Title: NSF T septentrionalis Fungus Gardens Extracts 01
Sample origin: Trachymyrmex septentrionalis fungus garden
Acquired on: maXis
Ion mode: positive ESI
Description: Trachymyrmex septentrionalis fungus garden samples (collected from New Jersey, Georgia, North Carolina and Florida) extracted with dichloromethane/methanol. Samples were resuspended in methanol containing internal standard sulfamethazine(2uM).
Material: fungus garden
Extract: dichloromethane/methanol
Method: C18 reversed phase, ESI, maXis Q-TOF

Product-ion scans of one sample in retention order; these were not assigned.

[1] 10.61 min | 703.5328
**major [>30%]** 177.0889 265.1754 337.2317 193.1176
**moderate [10-30%]** 425.3244 594.3981 338.2382 178.0931 497.3908 701.5048
**minor [<10%]** 550.4141 498.3816 492.3407 424.2872 548.3925 355.0647 234.1915 579.4805 340.2499 250.1438 298.1300 261.1642 288.1232 338.3645 400.2484 501.4352 257.1301 267.0066

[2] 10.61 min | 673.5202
**major [>30%]** 337.2341 177.0879 265.1778 193.1201
**moderate [10-30%]** 338.2367 497.3763 425.3254
**minor [<10%]** 670.5003 194.1231 177.1280 266.1933 249.1401 178.0842 353.2642 671.4512 209.1523 177.1703 671.5466 671.4979 351.2507 560.3784 339.2415 191.1138 305.3239 621.3600 670.6868 339.2698 615.4641

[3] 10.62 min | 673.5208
**major [>30%]** 177.0892 337.2344 193.1198 265.1775
**moderate [10-30%]** 497.3792 338.2327 425.3221 178.0929
**minor [<10%]** 670.4952 426.3188 353.2655 498.3829 281.2144 194.1276 266.1833 558.3607 355.2493 499.3810 671.5179 257.1046 409.2923 371.2786 354.2668 671.4774 577.5074 202.0398 256.9119 509.2230

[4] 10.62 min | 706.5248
**major [>30%]** 706.5251 594.3915 265.1760
**moderate [10-30%]** 550.4137 337.2325 177.0809 193.1184 338.2343 604.4699
**minor [<10%]** 281.2157 595.4036 437.2770 520.3220 596.4160 492.3440 353.2542 317.1921 494.3456 548.3827 188.0722 482.2617 438.2727 380.1985 498.3962 216.1479 493.3191 549.4035 606.4819

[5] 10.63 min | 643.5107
**major [>30%]** 177.0885 337.2339 193.1199 497.3807
**moderate [10-30%]** 498.3817 338.2376 178.0867
**minor [<10%]** 353.2646 265.1780 355.2502 499.3776 408.3099 179.0875 179.1020 178.1321 398.3277 209.1496 354.2753 249.1411 415.2581 356.2465 194.1192 371.2807 337.2839 250.1470 246.2334 192.1146 202.0691

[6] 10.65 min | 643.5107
**major [>30%]** 337.2340 177.0879 193.1201 497.3792
**moderate [10-30%]** 498.3812 353.2657 178.0907 338.2391
**minor [<10%]** 209.1515 266.1767 177.1175 194.1207 265.1775 354.2668 355.2489 251.1659 563.2310 499.3942 587.4945 249.1538 188.9742 515.4141 273.2549 217.1110 231.1024 375.1009 467.8019 235.1585

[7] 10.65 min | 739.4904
**major [>30%]** 739.4885
**moderate [10-30%]** 309.1302
**minor [<10%]** 623.3821 567.3186 281.1378 737.4984 679.4428 235.1344 568.3256 599.4957 191.1069 411.3629 381.2702 267.0801 251.0945 291.1229 412.3557 235.2131 235.1655 595.4322 282.1394 575.5276 385.2339 279.2253 281.1007 328.2367 736.5094 378.2588

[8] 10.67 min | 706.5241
**major [>30%]** 706.5267 594.4029
**moderate [10-30%]** 595.4056
**minor [<10%]** 482.2825 474.3234 177.0885 703.4437 604.4501 393.2820 362.1982 521.3315 191.1048 548.3938 344.1846 260.1275 212.0591 438.2821 430.2447 458.3597 704.4773 464.2671 530.3854 231.2133 576.3919 358.2412 484.2953 225.0418 313.2201

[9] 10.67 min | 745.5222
**major [>30%]** 745.5233
**moderate [10-30%]** 742.5120 309.1359 309.1631 743.5386
**minor [<10%]** 633.3918 310.1344 398.3058 701.4241 618.2672 409.3992 683.5961 743.7441 305.2496 585.4218 680.5145 643.5016 319.1577 433.3149 235.1368 641.5056 223.0988 741.4985 366.2928 493.3527 414.3459 605.4209 267.1203

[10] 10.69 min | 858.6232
**major [>30%]** 311.1129 309.0982
**moderate [10-30%]** 293.0993 312.1159 293.1796 247.0978 856.5872 367.1749 329.1208 275.0858 265.1044
**minor [<10%]** 385.1828 310.1015 331.1348 383.1867 855.6338 363.1642 464.3162 409.1832 801.5394 803.5433 368.1736 421.2223 391.2797 306.1111 272.1078 337.2646 349.1376

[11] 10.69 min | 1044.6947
**major [>30%]** 1044.6940
**moderate [10-30%]** 1042.6758 984.6639
**minor [<10%]** 492.2187 982.6677 371.1040 1040.7460 450.2184 207.1381 377.2879 764.3443 433.3031 416.0592 386.1934 1040.6954 433.2081 670.2521 507.2736 374.2776 388.1446 432.2017 298.0933 331.1495 600.3849 603.5327 369.1165 848.6671 701.4695

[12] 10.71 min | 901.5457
**major [>30%]** 901.5404 563.2331 593.2711 564.2333 620.2950 675.3577
**moderate [10-30%]** 899.6028 677.3592 676.3616 565.2297 619.2801 594.2820 416.1725 533.2422 898.6345 415.1719 621.2969 731.4224 595.2872 219.1733 321.1067
**minor [<10%]** 472.2324 814.5128 592.2635 898.9370 417.1856 897.6256 711.3307

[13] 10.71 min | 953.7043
**major [>30%]** 563.2274 619.2900 675.3539 406.1852 731.4152 564.2271
**moderate [10-30%]** 732.4207 676.3527 620.2954 415.1714 711.2800 407.1933 388.1742 471.2347
**minor [<10%]** 462.2484 424.2040 950.6263 513.2419 472.2453 677.3513 565.2426 879.4588 823.4111 463.2589 563.3409 528.3097 621.3052 416.1855

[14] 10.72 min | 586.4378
**major [>30%]** 474.3120
**moderate [10-30%]** 475.3165 418.2499 530.3755 531.3780
**minor [<10%]** 419.2523 362.1895 476.3214 586.4368 306.1246 532.3790 420.2610 342.2271 324.2029 363.2005

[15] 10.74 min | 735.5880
**major [>30%]** 391.2592
**moderate [10-30%]** 392.2610 522.3949 521.3986 623.4546 651.5346 279.1358 735.5939 409.2810
**minor [<10%]** 410.3437 493.4003 540.4070 251.1435 523.3929 570.3091 280.1331 420.3302 382.2738 577.4659 653.5302 733.4234 393.2691 512.3456

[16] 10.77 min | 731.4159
**major [>30%]** 731.4113 391.2573
**moderate [10-30%]** 569.3125 480.5255 219.0990 381.2713 570.3244 201.0889 409.2644 527.2988 288.1657 355.1542
**minor [<10%]** 391.2993 289.2057 297.1313 727.5082 305.1673 279.1378 613.5117 201.1621 665.4866 673.6328 453.2296 651.5437 241.1230 715.5657 528.3101 521.3873

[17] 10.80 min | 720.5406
**major [>30%]** 720.5354 608.4160 564.4252
**moderate [10-30%]** 452.3081 436.2676 453.3111 565.4246 392.2759 548.3981 549.3953
**minor [<10%]** 478.2749 522.3136 607.3800 660.5208 609.4218 188.1332 418.2657 566.4445 376.2572 260.1258 241.1919 606.4705 717.5023 592.3878 661.5134 610.4191 411.1854 479.4033

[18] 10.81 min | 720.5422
**major [>30%]** 720.5410 608.4166
**moderate [10-30%]** 609.4179 496.2924
**minor [<10%]** 497.2941 564.4271 324.1454 234.1488 452.3027 548.4009 278.1384 607.3867 436.2585 610.4232 392.2800 327.1466 453.3065 390.2691 279.1449 438.2621 498.2885 549.3893 384.1533 561.4687 262.1776 565.4241 179.0856 329.2594

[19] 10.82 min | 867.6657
**major [>30%]** 362.1600 380.1703
**moderate [10-30%]** 360.1493 436.2292 316.1563 334.1674 290.1737 378.1549 363.1606
**minor [<10%]** 344.1477 381.1718 364.1662 864.5870 345.1533 317.1494 352.1790 300.1573 237.0754 272.1632 361.1467 298.1366 418.2259 297.0877 288.1531 434.2160 437.2366 760.5028 318.1671

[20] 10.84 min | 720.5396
**major [>30%]** 720.5397 608.4138
**moderate [10-30%]** 496.2897 609.4177
**minor [<10%]** 548.4052 436.2680 497.2852 324.1508 278.1382 610.4252 372.2548 452.2987 549.3946 437.2730 390.2524 566.4128 260.1250 384.1665 282.1507 567.4016 567.3458 717.5581 242.1142 564.4272 392.2805 608.5115 502.3810 571.4639

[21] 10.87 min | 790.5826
**major [>30%]** 790.5774
**moderate [10-30%]** 219.1757 348.1803 506.3192 349.2113
**minor [<10%]** 376.1745 569.4508 678.4609 489.3052 460.3057 577.5141 729.5184 741.5511 619.4321 788.4712 788.6019 786.5888 788.5394 624.2336 339.2871 547.4127 305.2141 216.0936 717.5178 394.1879 360.1366 282.2581 311.1636

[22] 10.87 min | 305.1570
**major [>30%]** 305.1568
**moderate [10-30%]** 263.8864 251.9179 287.1625 248.1297 231.1492
**minor [<10%]** 249.8788 254.9158

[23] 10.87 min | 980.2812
**major [>30%]** 299.0619 355.0704 429.0868 415.0392 417.0384 356.0714 221.0834 300.0602 225.0427 341.0235 430.0884 359.0248 503.1185
**moderate [10-30%]** 240.1007 281.0533 491.0506 362.1703 285.0145 268.9863 337.2919 431.0819 358.0727 265.2218 504.1230 635.4016 978.7076 295.1053 241.1199

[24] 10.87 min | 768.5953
**major [>30%]** 480.3326 424.2744 350.1933 368.2081 265.0708
**moderate [10-30%]** 481.3393 554.4031 285.1034 335.1578 442.2935 249.0940 221.0791 498.3473 396.2702 265.1129 369.2286 386.2231 572.4349 527.4111 341.3044 766.7501 249.0730 268.0871 565.4672 199.0731 739.5211 303.2780 326.2347

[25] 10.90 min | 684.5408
**major [>30%]** 239.0554
**moderate [10-30%]** 221.0426 295.1204 257.0657
**minor [<10%]** 222.0484 241.0715 313.1303 223.0591 239.1096 240.0653 563.1459 297.1235 425.2500 278.2903 664.6082 277.1085 195.0605 254.1078 364.2915 384.3762 682.6249 177.0904 292.1795 251.0040 243.2176 257.2248 220.9735 364.3656

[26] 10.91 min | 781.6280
**major [>30%]** 336.1444 290.1377 246.1482
**moderate [10-30%]** 778.5491 337.1459 316.1161 318.1351 319.1276 779.5471 292.1572 317.1107 693.9978 309.1486 672.4494 779.0425 293.1113 321.2057 275.1263 334.1243 249.0802 489.3567 777.5336 279.0850 353.1820 263.2511 407.3698 255.1560
**minor [<10%]** 302.0795

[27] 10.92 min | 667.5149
**major [>30%]** 239.0520 650.5617 651.5683
**moderate [10-30%]** 221.0447 312.2564 257.0638 518.4645 663.7919 665.5688 222.0478 330.2716 352.3553 269.1384 438.3182 195.0636 211.0998 175.1307 326.1428 233.0670 177.0496 492.5052 665.4607 209.1200 469.3350 462.3093 498.4153 664.5515 294.2058

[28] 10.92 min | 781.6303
**major [>30%]** 336.1444 290.1395 246.1490 318.1356 244.1336
**moderate [10-30%]** 334.1297 316.1202 354.1538 779.5822 337.1476 392.2107 292.1545 308.1455
**minor [<10%]** 778.5797 777.5502 410.2107 357.0730 674.4594 279.0791 364.2070 262.1381 264.1576 672.4348 263.1301 225.0450 489.3568 315.0040 235.0980

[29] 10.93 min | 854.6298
**major [>30%]** 468.3018 689.4951 524.3526 394.2217 338.1627 854.6215 538.3692 282.0984 795.6137
**moderate [10-30%]** 324.8271 511.3090 300.1021 237.0813 283.0719 808.0187 566.3742 580.4175 412.2301 608.4041 366.1567 395.2421 726.5250 249.1487 352.2093 279.0123 269.1790 529.3618 563.3734

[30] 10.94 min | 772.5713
**major [>30%]** 772.5725 391.2816
**moderate [10-30%]** 335.2179
**minor [<10%]** 575.4244 519.3685 392.2860 660.4438 354.2054 424.2693 251.1462 304.1203 279.1377 481.3382 368.1990 715.5203 312.1458 322.1263 210.0715 426.2880 527.4068 267.0899 442.2753 410.2616 378.2741 498.3500 295.1429 323.1273 336.2152

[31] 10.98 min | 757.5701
**major [>30%]** 757.5689
**minor [<10%]** 645.4411 691.5088 431.2494 646.4458 433.2357 754.5753 355.0614 692.5004 344.9842 515.3769 241.0672 434.2466 308.2601 561.4145 282.0502 217.1887 207.0963 500.3784 221.0404 674.5309 753.5226 260.2500 383.3127 319.2248 233.0810 278.1374 645.5332

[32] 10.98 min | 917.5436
**major [>30%]** 620.2629 917.5494 534.2324 900.5297 901.5453 914.6568 589.2407 899.5363 621.2668
**moderate [10-30%]** 607.2453 529.2271 590.2551 903.5351 535.2217 677.9685 643.2260 543.2318 179.1899 474.2031 761.6090 583.3602 538.2654 690.3280 507.2353 593.2703 544.2371 648.4460 821.3986

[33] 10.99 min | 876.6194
**major [>30%]** 876.6130 873.6319
**moderate [10-30%]** 872.6245 874.6340 813.6153
**minor [<10%]** 873.7076 794.6181 366.3172 274.0470 599.4433 415.2167 553.3913 451.3621 816.5955 324.1196 637.4903 435.2621 757.5041 795.6099 223.1126 235.2534 617.4154 342.2376 282.0931 618.4924 444.2743 293.0969 306.2061

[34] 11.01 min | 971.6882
**major [>30%]** 971.6904
**moderate [10-30%]** 969.7427 665.4921 911.6732 373.3166 640.0770 662.2374 354.1694
**minor [<10%]** 399.1754 670.3864 882.6168 960.0441 401.1935 969.6726 815.6257 308.3226 433.2307 968.8184 614.4550 615.4018 649.4130 605.3839 619.4637 707.5211 453.2716 506.3578 455.1657 590.3942

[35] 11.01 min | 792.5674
**major [>30%]** 790.5756 792.5729 789.5807
**moderate [10-30%]** 788.6011 731.5356 732.5394
**minor [<10%]** 734.5778 679.4230 618.4503 277.2180 313.2168 733.5517 431.1790 235.1025 620.4238 445.2846 572.4793 192.0615 729.5536 789.3773 788.5416 568.4228 380.2037 460.3124 513.3614 621.4249 427.3247 174.1335

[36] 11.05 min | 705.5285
**major [>30%]** 705.5260 703.5073
**moderate [10-30%]** 645.5110 589.4782 639.5059 553.3967 646.5054 325.1987 308.1908 349.1759 640.4919 261.1941 226.1121 662.4399 285.0069 281.2317 574.4586 250.1864 286.1378 594.4133 268.9800 266.2653 434.3154 486.9961 578.3212 375.2504 434.8579 648.4427

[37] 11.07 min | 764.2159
**major [>30%]** 301.0580 361.0270 299.0627 300.0616 281.0517 417.0373 239.0929 359.0259 418.0395 356.0689 283.0511 343.0148 225.0439
**moderate [10-30%]** 362.0240 416.0373 429.0895 240.0946 355.0719 415.0331 241.0938 357.0685 360.0337 221.0856 302.0571 282.0521 344.0194 419.0453 285.0129

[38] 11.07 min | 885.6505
**major [>30%]** 885.6555
**moderate [10-30%]** 593.2781 217.1042 340.1062 423.1645 219.0642 868.5321 218.1705 829.6022 337.1335
**minor [<10%]** 433.2665 391.1973 424.2668 285.0860 475.9507 446.2856 503.4356 544.2625 311.2375 419.2092 345.1529 549.2163 563.5489 213.1602 719.5222 773.5423 337.1747 598.5010

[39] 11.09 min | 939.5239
**major [>30%]** 697.2672 698.2603
**moderate [10-30%]** 922.5199 627.2196 939.5261 921.5064 699.2603 696.2651 790.5791 937.6019 341.2834 355.0719 786.5672 351.2414 657.2874 699.7215
**minor [<10%]** 880.6045 251.1735 695.2964 554.2303 788.5422 420.9995 694.4540 937.5143 607.2850 905.4433 907.5128 937.8117

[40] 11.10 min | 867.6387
**major [>30%]** 867.6451
**moderate [10-30%]** 519.3602 486.3525 430.2892 373.2070 380.1800
**minor [<10%]** 520.3629 249.1235 417.0484 237.0839 692.6265 356.0704 865.5228 673.3040 565.3785 487.3708 485.4268 756.5892 689.5164 372.1107 345.2190 741.7164 750.5917 785.5176 331.2685 864.6985 239.1014 270.1171

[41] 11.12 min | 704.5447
**major [>30%]** 286.1410 434.2919 322.1654 704.5453 462.2870 351.1632 304.1537 190.1210
**moderate [10-30%]** 350.1573 574.4014 287.1436 639.5120 245.1197 305.1516 435.2924 463.2873 325.1939 480.2909 276.1611 191.1346 593.4033 234.0759 217.1306 520.3680 430.0827 416.2849 277.1605
**minor [<10%]** 323.1699

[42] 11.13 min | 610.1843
**major [>30%]** 355.0708 299.0625 239.0957 285.0087 356.0705
**moderate [10-30%]** 418.9947 357.0673 400.9889 221.0844 303.0209 300.0616 281.0497 266.9988 240.0925 225.0414 268.9813
**minor [<10%]** 373.0783 420.0038 301.0603 415.0372 286.0067 402.9932 416.0340 346.9784 401.9832 287.0055 326.9641 358.0742

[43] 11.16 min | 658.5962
**major [>30%]** 268.2637 640.6058
**moderate [10-30%]** 605.5734 376.2436 251.2416 592.5680 177.1630 304.2839 577.4745 605.6295 250.2493 655.5399 479.2585 444.3435 286.2857 623.5828 289.1332 622.5718 539.4085 303.2051 545.2137 656.5250 536.2231 532.3975 540.2975 326.2682 396.1917 319.2276

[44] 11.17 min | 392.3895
**major [>30%]** 364.3952 365.4027
**moderate [10-30%]** 374.3741 390.3114 294.1348
**minor [<10%]** 296.8360 379.9693

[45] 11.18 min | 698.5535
**major [>30%]** 253.0707 225.0784 181.0477
**moderate [10-30%]** 235.0622 207.0665 276.1567 242.1848 317.2388 408.3168 407.2869 695.5301 666.7791 329.1543 323.1783 628.5204 264.2408 177.0949 209.0737 325.2186 464.4011 640.4274 336.2162 284.2703 675.9536 327.1584 696.7282 308.1990 595.2836

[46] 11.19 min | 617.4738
**major [>30%]** 617.4742 615.4631
**moderate [10-30%]** 361.0571 267.0078 267.9930 506.3549 514.3912 223.0913 216.0619 505.3498 242.0896 561.1353 192.1511 357.0612 558.4464 282.1841 295.0403 239.0912 404.9925 422.0008 276.1275 283.1619 281.1741 303.0724 287.0276 323.9978 615.1039 615.5712

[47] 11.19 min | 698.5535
**major [>30%]** 253.0720
**moderate [10-30%]** 207.0657 254.0823 283.2607 617.9211 462.2777 251.2029 279.1946 325.1951 322.2108 261.1751 434.3050
**minor [<10%]** 227.0840 320.1541 391.2881 208.0650 696.4982 555.2755 272.0745 509.4511 322.1642 387.0535 648.7669 226.1207 412.2211 327.1609 534.2239 695.2913

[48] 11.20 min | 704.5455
**major [>30%]** 322.1644 350.1605 434.2899 286.1430 462.2856 304.1559
**moderate [10-30%]** 245.1180 323.1690 435.2955 463.2919 190.1239 287.1462 592.4189 351.1630 276.1587
**minor [<10%]** 574.4127 546.4114 263.1251 416.2827 305.1601 227.1087 188.1050 281.1392 240.1365 332.1445 593.4344 480.2969 234.0756

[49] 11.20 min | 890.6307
**major [>30%]** 890.6321 887.5698 593.2745
**moderate [10-30%]** 888.5920 594.2690 533.2542 759.6024 173.0749 460.4033 397.4212 592.2709
**minor [<10%]** 368.1884 821.8851 216.0998 518.2934 701.4880 830.6302 887.6605 298.2709 196.8640 889.0631 373.2051 361.2812 696.5112 577.2333 608.2260 761.0187 828.6420

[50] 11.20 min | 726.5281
**major [>30%]** 726.5278
**moderate [10-30%]** 248.0609 442.1311 685.4362 555.2625 693.5208 563.4960 206.1912 423.3696 292.1947 557.0332 435.3441 497.3874 666.4962
**minor [<10%]** 552.3215 427.3098 665.3538 445.1288 501.0253 723.1713 611.5340 671.5150 295.1261 667.4922 722.6236 604.5360 503.2863 536.9706

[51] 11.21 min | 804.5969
**major [>30%]** 804.5964
**moderate [10-30%]** 692.4695
**minor [<10%]** 800.6012 693.4781 743.5406 311.2557 290.2471 489.3545 744.5470 741.5820 564.3375 313.1346 335.2317 619.4938 516.3397 743.5927 802.6100 262.2507 635.3989 361.2114 604.4736 387.2240 251.0979 262.1435 759.6735 370.1582 400.1573 800.8071
